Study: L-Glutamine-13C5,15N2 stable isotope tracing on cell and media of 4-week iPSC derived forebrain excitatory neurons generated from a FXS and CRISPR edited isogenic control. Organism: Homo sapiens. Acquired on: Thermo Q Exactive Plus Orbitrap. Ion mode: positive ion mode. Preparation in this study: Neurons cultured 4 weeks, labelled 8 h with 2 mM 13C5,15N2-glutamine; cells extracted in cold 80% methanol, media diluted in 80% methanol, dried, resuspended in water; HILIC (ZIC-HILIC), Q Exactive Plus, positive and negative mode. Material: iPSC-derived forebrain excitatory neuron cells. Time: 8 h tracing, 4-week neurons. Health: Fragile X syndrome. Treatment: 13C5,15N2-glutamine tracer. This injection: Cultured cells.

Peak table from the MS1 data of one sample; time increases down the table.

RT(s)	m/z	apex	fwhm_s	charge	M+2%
699	180.087	5.0e4	17	-	-
699	182.118	4.2e4	52	-	-
699	203.184	4.0e4	25	-	-
699	123.081	3.9e4	20	-	-
700	203.956	6.5e4	77	-	-
700	135.117	4.7e4	58	-	-
702	144.982	8.2e5	38	-	-
702	191.139	6.7e5	29	1	-
702	98.097	5.9e5	167	-	-
702	95.061	5.7e5	100	-	-
702	173.129	2.1e5	39	-	-
702	293.171	1.7e5	29	-	-
702	157.170	1.2e5	58	-	-
702	161.999	6.2e4	70	-	-
702	87.045	5.9e4	41	-	-
702	223.169	5.7e4	10	-	-
702	129.068	5.5e4	67	-	-
702	142.142	5.0e4	15	-	-
702	186.149	4.9e4	33	-	-
702	173.165	4.9e4	19	-	-
702	117.091	4.8e4	39	-	-
702	258.243	4.4e4	9	-	-
702	188.092	4.3e4	45	-	-
702	189.135	4.2e4	9	-	-
702	235.181	3.8e4	33	-	-
702	107.071	3.6e4	31	-	-
703	219.134	1.4e5	25	-	-
703	91.095	7.3e4	136	-	-
703	88.073	5.3e4	20	-	-
703	254.175	4.8e4	13	-	-
703	176.122	3.7e4	16	-	-
703	150.027	3.3e4	12	-	-
704	226.937	1.3e5	77	-	-
704	185.165	6.1e4	107	-	-
704	78.956	5.4e4	68	-	-
704	297.242	4.5e4	13	-	-
704	222.921	3.8e4	12	-	-
706	132.056	4.0e4	12	-	-
707	127.059	4.2e4	22	-	-
707	198.149	3.9e4	10	-	-
709	137.984	1.1e5	100	-	-
709	160.116	5.1e4	76	-	-
709	212.165	4.5e4	31	-	-
709	166.123	4.4e4	93	-	-
709	157.989	4.3e4	32	-	-
709	181.134	4.2e4	12	-	-
709	140.959	4.1e4	16	-	-
709	234.149	3.2e4	9	-	-
710	144.982	7.2e5	15	-	-
710	353.192	1.8e5	29	-	-
710	156.991	8.3e4	94	-	-
710	186.124	7.4e4	142	-	-
710	223.955	5.4e4	62	-	-
710	170.081	4.7e4	30	-	-
710	120.102	4.6e4	32	-	-
710	197.092	4.4e4	10	-	-
710	398.232	4.3e4	17	-	-
710	328.296	4.1e4	10	-	-
710	230.175	3.5e4	13	-	-
712	219.989	7.0e4	74	-	-
712	292.908	6.2e4	65	-	-
712	188.942	4.8e4	20	-	-
712	194.154	4.7e4	49	-	-
712	113.060	3.6e4	12	-	-
712	195.138	3.5e4	12	-	-
713	186.944	2.9e5	81	-	-
713	188.128	7.7e4	164	-	-
713	212.033	4.8e4	19	-	-
715	144.928	3.7e5	81	-	-
715	234.918	1.2e5	67	-	-
715	186.961	6.6e4	93	-	-
716	173.092	5.0e4	13	-	-
716	201.973	4.9e4	16	-	-
716	279.101	4.3e4	29	-	-
716	150.027	4.1e4	10	-	-
716	71.069	3.8e4	7	-	-
716	97.065	3.8e4	13	-	-
716	268.893	3.7e4	26	-	-
718	220.925	5.9e4	74	-	-
718	274.910	5.6e4	76	-	-
718	151.035	5.2e4	36	-	-
718	582.272	3.7e4	15	-	-
718	159.157	3.6e4	19	-	-
719	184.920	4.9e4	9	-	-
719	250.892	4.8e4	61	-	-
719	200.165	4.3e4	28	-	-
720	195.088	5.8e4	20	-	-
720	178.036	4.5e4	15	-	-
720	150.076	3.8e4	17	-	-
720	137.082	3.7e4	13	-	-
722	221.023	5.3e4	49	-	-
722	226.180	5.3e4	38	-	-
722	105.070	4.7e4	22	-	-
722	99.100	4.2e4	9	-	-
722	231.134	4.2e4	12	-	-
722	174.149	4.2e4	35	-	-
722	266.080	3.9e4	54	-	-
723	206.067	6.2e4	128	-	-
723	170.097	5.4e4	35	-	-
723	232.181	4.7e4	26	-	-
